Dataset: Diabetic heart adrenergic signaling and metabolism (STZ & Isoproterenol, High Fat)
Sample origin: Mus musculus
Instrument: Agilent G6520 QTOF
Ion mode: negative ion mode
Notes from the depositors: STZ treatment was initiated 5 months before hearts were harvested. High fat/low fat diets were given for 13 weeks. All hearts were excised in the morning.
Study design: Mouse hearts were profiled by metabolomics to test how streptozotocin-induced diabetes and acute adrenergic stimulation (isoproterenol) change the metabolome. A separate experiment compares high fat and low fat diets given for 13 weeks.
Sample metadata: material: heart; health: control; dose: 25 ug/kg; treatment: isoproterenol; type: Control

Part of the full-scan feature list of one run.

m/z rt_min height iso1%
554.321 2.44 3.0e5 28
580.327 2.44 7.0e4 30
435.231 2.44 2.1e4 28
506.302 2.44 1.1e4 43
540.315 2.44 5.6e3 -
459.230 2.44 5.6e3 -
976.532 2.44 5.5e3 58
538.327 2.44 5.4e3 37
271.213 2.44 5.0e3 18
1049.617 2.44 4.7e3 60
582.351 2.45 1.7e5 32
556.302 2.45 1.1e5 27
530.279 2.45 8.6e4 26
584.336 2.45 5.7e4 29
480.288 2.45 5.4e4 30
409.217 2.45 5.2e4 21
437.247 2.45 3.3e4 24
508.318 2.45 2.9e4 32
494.303 2.45 1.2e4 31
463.262 2.45 8.6e3 -
932.564 2.45 8.0e3 54
568.335 2.45 7.7e3 -
522.333 2.45 7.0e3 32
904.533 2.45 6.6e3 56
1077.655 2.45 6.1e3 52
152.986 2.45 5.7e3 -
464.267 2.45 5.6e3 36
560.307 2.47 1.9e4 30
1053.625 2.47 6.0e3 54
590.286 2.47 4.8e3 34
111.012 2.53 1.1e4 -
498.908 2.62 7.2e3 14
489.256 2.77 6.9e3 36
279.024 2.78 2.9e4 14
304.047 2.82 6.3e3 22
243.048 2.83 2.0e4 13
302.050 2.83 1.8e4 -
134.038 2.85 3.6e4 -
546.237 2.87 4.4e3 35
582.212 2.88 2.0e4 34
327.216 2.88 1.5e4 27
193.059 2.88 5.1e3 10
524.256 2.90 4.4e5 29
1049.523 2.90 9.6e3 55
473.260 2.90 7.0e3 41
421.207 2.92 3.5e5 22
326.094 2.92 1.2e4 18
266.075 2.92 8.2e3 -
500.256 2.93 4.9e4 30
462.278 2.95 1.8e4 27
121.021 2.95 7.4e3 10
460.262 2.95 4.4e3 32
436.263 2.98 2.8e4 26
502.267 2.98 5.3e3 -
412.947 2.98 5.0e3 14
478.272 3.00 4.6e4 26
476.256 3.00 3.5e4 26
368.958 3.00 3.3e4 9
464.292 3.00 1.4e4 29
538.242 3.02 6.0e3 -
480.288 3.03 1.0e5 26
452.257 3.05 5.7e4 24
293.164 3.05 2.0e4 19
309.158 3.10 6.8e3 20
279.147 3.10 5.3e3 21
207.057 3.10 5.2e3 -
353.186 3.10 5.0e3 -
287.146 3.15 4.9e3 -
265.133 3.16 4.2e4 17
339.183 3.18 2.7e4 23
838.498 3.21 6.0e3 -
239.053 3.23 6.4e3 9
325.168 3.25 1.0e5 21
465.284 3.25 2.5e4 35
207.126 3.26 1.1e4 18
862.522 3.28 5.4e3 56
311.152 3.31 9.2e4 20
309.130 3.31 9.0e3 -
865.495 3.38 3.4e4 -
297.137 3.40 2.7e4 20
390.249 3.40 1.0e4 -
523.259 3.40 7.3e3 -
405.136 3.43 7.9e3 -
891.527 3.45 1.3e4 -
388.232 3.45 6.5e3 24
814.504 3.46 8.5e3 53
275.153 3.46 8.0e3 21
407.276 3.48 1.6e4 33
867.496 3.48 1.4e4 -
386.218 3.48 1.1e4 26
860.509 3.48 5.6e3 59
888.540 3.50 6.0e4 55
864.499 3.51 4.7e4 -
841.477 3.51 5.2e3 -
892.528 3.51 4.7e3 -
362.219 3.53 5.1e3 -
900.539 3.55 4.4e3 61
157.026 3.60 8.0e3 9
355.246 3.63 4.9e4 29
817.470 3.65 2.7e4 50
357.261 3.68 2.9e4 26
359.276 3.70 5.5e3 28
327.216 3.71 3.3e6 24
363.192 3.71 2.2e4 29
365.198 3.71 1.3e4 28
1156.750 3.71 8.7e3 77
507.273 3.73 3.0e4 32
285.241 3.73 4.9e3 19
325.200 3.75 5.5e3 32
329.232 3.76 1.5e6 24
331.247 3.76 3.5e5 22
333.260 3.76 3.1e4 21
509.287 3.76 1.0e4 37
131.081 3.79 7.2e3 14
317.231 3.81 6.3e3 25
604.436 3.83 1.1e4 -
315.216 3.84 1.3e4 24
310.134 3.84 4.8e3 -
303.217 3.86 1.3e6 22
305.232 3.86 5.1e5 21
130.078 3.86 9.2e4 -
335.278 3.86 1.1e4 27
307.248 3.88 1.7e5 21
605.438 3.88 4.8e3 39
301.202 3.89 2.3e5 22
483.274 3.89 1.0e4 29
339.190 3.89 4.5e3 -
793.482 3.91 7.2e3 49
574.425 3.93 5.5e3 -
309.264 3.94 4.8e5 22
295.248 3.94 3.0e4 23
293.232 3.94 7.5e3 25
323.278 3.98 9.1e3 26
281.233 3.99 3.7e6 21
1108.754 4.01 1.4e4 74
461.290 4.01 1.2e4 27
769.472 4.03 3.5e4 45
459.276 4.03 2.3e4 29
742.509 4.03 1.7e4 50
777.528 4.03 5.4e3 -
361.218 4.03 4.5e3 -
784.460 4.03 4.4e3 54
279.218 4.04 7.1e6 21
375.204 4.04 5.8e3 28
283.249 4.06 7.9e5 20
1060.754 4.06 6.0e3 74
179.045 4.08 2.6e4 9
750.513 4.08 1.5e4 49
1084.754 4.08 7.2e3 77
277.203 4.09 5.0e5 19
269.234 4.09 6.3e4 20
267.218 4.09 5.2e4 21
89.018 4.09 7.7e3 -
618.450 4.09 5.1e3 48
275.187 4.13 1.4e4 26
816.500 4.13 1.0e4 -
351.203 4.13 5.1e3 25
255.219 4.14 2.7e6 18
337.294 4.14 6.8e4 24
819.488 4.14 1.7e4 49
265.203 4.14 6.6e3 24
1176.193 4.16 6.6e3 41
253.204 4.18 7.4e5 17
311.277 4.19 2.6e4 23
321.028 4.19 1.5e4 19
172.980 4.19 1.4e4 -
181.060 4.19 8.5e3 -
251.188 4.23 9.1e4 19
241.204 4.23 5.8e4 17
343.211 4.23 1.1e4 31
293.196 4.23 6.9e3 24
215.020 4.24 6.8e4 -
217.018 4.24 2.4e4 -
295.215 4.24 1.6e4 -
113.016 4.24 1.0e4 -
239.188 4.24 8.3e3 15
249.172 4.26 1.6e4 20
296.120 4.28 1.9e4 16
555.249 4.29 7.5e3 -
351.310 4.33 5.4e3 31
271.214 4.33 4.5e3 20
227.189 4.34 1.7e5 15
216.023 4.34 5.3e3 -
319.212 4.36 6.0e3 24
59.009 4.36 5.6e3 -
116.064 4.38 5.0e5 -
225.173 4.38 7.1e4 16
367.088 4.38 3.1e4 -
237.173 4.38 9.8e3 20
405.137 4.38 9.5e3 36
188.975 4.39 1.1e4 -
366.091 4.39 8.0e3 -
325.295 4.41 4.7e3 31
117.067 4.43 2.9e4 -
509.267 4.43 9.5e3 31
368.093 4.43 4.8e3 -
267.184 4.44 1.2e4 19
310.110 4.46 2.6e4 15
223.158 4.47 4.1e4 14
213.173 4.47 7.7e3 -
507.251 4.49 1.1e4 29
921.598 4.52 5.8e3 63
130.054 4.56 6.4e4 6
483.254 4.59 7.6e3 -
243.183 4.62 8.5e3 20
199.158 4.69 3.1e4 15
241.168 4.69 2.2e4 17
297.229 4.69 5.3e3 22
365.325 4.72 1.4e4 30
164.061 4.77 2.8e4 -
197.143 4.77 1.4e4 14
135.022 4.82 3.3e4 8
239.152 4.82 2.6e4 16
203.071 4.87 1.1e4 16
188.009 4.87 1.0e4 6
339.310 4.89 9.3e3 28
364.214 4.91 5.0e3 23
228.068 4.94 5.7e3 -
771.488 4.97 4.8e3 49
293.162 4.99 1.6e4 -
283.099 5.06 4.1e4 -
125.009 5.07 1.6e4 -
215.153 5.07 1.4e4 15
791.512 5.07 4.6e3 -
978.943 5.10 5.2e3 -
88.034 5.14 6.0e4 -
841.508 5.14 2.9e4 -
112.044 5.14 9.6e3 -
790.508 5.14 8.8e3 -
148.034 5.17 8.7e3 11
284.101 5.17 5.3e3 -
935.590 5.20 6.3e4 57
840.505 5.20 5.5e4 -
842.512 5.22 2.6e4 -
213.137 5.22 1.9e4 15
171.128 5.22 1.7e4 12
864.543 5.25 7.6e4 53
299.073 5.25 5.9e3 -
937.597 5.27 1.2e4 29
961.604 5.27 5.1e3 -
843.515 5.29 1.2e4 -
472.158 5.32 5.2e3 22
211.990 5.40 5.4e3 -
890.557 5.47 5.8e3 -
420.106 5.54 5.4e3 -
267.059 5.55 1.3e5 -
114.048 5.55 8.9e3 9
291.152 5.57 2.0e4 17
911.589 5.57 7.0e3 -
867.535 5.59 1.4e4 -
135.022 5.60 2.0e4 -
303.035 5.60 7.0e3 15
157.113 5.62 4.1e4 9
268.062 5.65 1.7e4 16
152.034 5.69 6.8e3 -
428.159 5.72 8.3e3 -
325.015 5.73 4.7e3 17
786.477 5.75 5.5e4 52
221.069 5.82 7.4e3 -
187.122 5.85 1.3e4 14
220.106 5.90 7.9e3 -
196.062 5.90 7.2e3 -
179.045 5.93 1.7e4 8
848.548 5.95 1.1e4 -
824.506 6.00 6.3e3 53
146.072 6.03 2.5e4 -
849.552 6.03 5.9e3 -
59.009 6.05 5.4e3 -
143.098 6.17 6.4e3 13
850.546 6.18 8.2e3 -
826.517 6.25 5.4e3 -
816.536 6.33 3.1e4 51
792.502 6.37 2.0e4 -
770.482 6.38 1.1e4 -
819.523 6.41 1.2e4 -
794.500 6.41 8.9e3 48
793.504 6.46 1.0e4 -
818.522 6.50 2.5e4 -
844.532 6.51 8.4e3 -
746.475 6.55 2.4e4 31
845.553 6.56 5.6e3 -
745.472 6.60 5.2e4 -
771.486 6.65 1.1e4 -
377.068 6.66 7.9e3 -
820.519 6.71 6.2e3 -
772.490 6.71 4.6e3 -
242.066 6.81 5.1e3 -
209.995 7.11 5.9e3 7
180.055 7.16 2.6e4 -
619.262 7.23 3.5e4 34
599.293 7.31 1.1e4 34
159.092 7.31 4.9e3 18
149.976 7.39 7.0e3 -
182.001 7.41 5.1e4 6
595.264 7.53 7.6e3 30
572.457 7.59 7.3e3 -
881.486 7.66 8.8e3 51
175.032 7.77 1.0e4 -
115.068 7.81 4.4e3 -
762.478 7.84 2.7e4 49
869.534 7.96 8.0e3 -
131.062 7.97 1.3e4 10
870.531 7.97 7.4e3 46
868.531 8.01 1.5e4 -
894.559 8.01 1.4e4 -
895.558 8.09 7.5e3 -
182.037 8.11 5.1e3 -
242.163 8.14 1.0e4 -
181.955 8.14 8.0e3 -
892.573 8.16 2.0e4 57
417.982 8.26 1.2e4 -
857.487 8.29 8.8e3 -
564.974 8.29 5.1e3 16
286.963 8.32 5.5e3 10
858.491 8.34 4.5e3 -
883.502 8.40 1.1e4 54
957.565 8.59 2.4e4 61
1023.980 8.60 6.6e3 -
126.999 8.65 5.3e3 -
117.048 8.69 1.2e4 -
1000.074 8.72 6.0e3 -
79.951 8.74 7.3e3 -
106.973 8.74 6.4e3 -
249.008 8.75 1.7e5 7
1125.586 8.75 5.0e3 200
499.030 8.77 1.5e5 14
624.040 8.77 5.0e4 19
999.073 8.77 1.8e4 -
1001.070 8.77 8.6e3 29
123.999 8.79 3.3e6 4
749.051 8.79 1.0e5 21
374.019 8.79 1.9e4 12
1186.591 8.79 7.1e3 75
1061.581 8.79 5.6e3 66
1198.580 8.79 5.5e3 -
753.046 8.79 5.2e3 22
1188.590 8.79 5.2e3 46
874.062 8.80 1.0e5 25
1044.983 8.80 1.0e4 28
1124.585 8.80 4.8e3 -
1124.084 8.82 1.7e4 69
125.996 8.84 1.7e5 -
251.005 8.84 1.6e4 -
501.027 8.85 3.1e4 -
1197.582 8.89 4.8e3 -
897.045 8.92 7.3e3 -
1021.054 8.94 1.3e4 30
1146.065 8.95 8.6e3 45
646.022 8.97 1.5e4 18
771.032 8.98 4.5e4 21
896.043 8.98 3.0e4 -
898.040 8.98 1.1e4 24
1023.052 8.98 6.3e3 -
118.043 9.02 6.3e3 -
521.011 9.03 6.2e4 15
1168.045 9.03 4.7e3 39
1043.035 9.07 8.0e3 30
166.007 9.08 2.5e4 -
396.000 9.08 9.7e3 12
793.013 9.10 2.5e4 23
918.024 9.10 1.2e4 27
542.992 9.12 3.8e4 15
668.003 9.12 6.6e3 21
270.990 9.13 1.9e5 7
940.005 9.13 6.9e3 27
1065.017 9.13 5.5e3 38
747.488 9.15 6.0e4 45
814.995 9.15 1.3e4 21
689.985 9.17 4.4e3 24
417.981 9.18 4.1e4 10
564.973 9.18 2.9e4 15
836.976 9.18 7.8e3 22
983.965 9.18 4.5e3 30
711.964 9.20 1.2e4 17
151.992 9.20 7.8e3 -
196.017 9.20 7.0e3 10
858.958 9.20 6.6e3 25
586.027 9.23 7.0e3 22
475.938 9.23 6.0e3 -
439.035 9.25 1.8e4 16
178.007 9.25 8.2e3 -
181.954 9.27 1.4e4 -
314.025 9.27 8.7e3 13
328.946 9.27 4.6e3 -
292.043 9.28 6.7e4 11
183.952 9.28 5.8e3 -
496.992 9.30 6.7e3 17
607.080 9.30 5.0e3 -
482.071 9.30 4.5e3 -
350.000 9.32 1.1e4 -
109.033 9.32 6.7e3 -
174.077 9.33 1.3e4 -
978.618 9.33 5.1e3 65
131.073 9.35 2.1e4 -
460.089 9.35 1.4e4 -
518.045 9.37 6.8e3 -
145.052 9.38 4.6e5 6
127.042 9.38 5.5e4 -
335.078 9.38 1.6e4 -
168.035 9.38 5.4e3 -
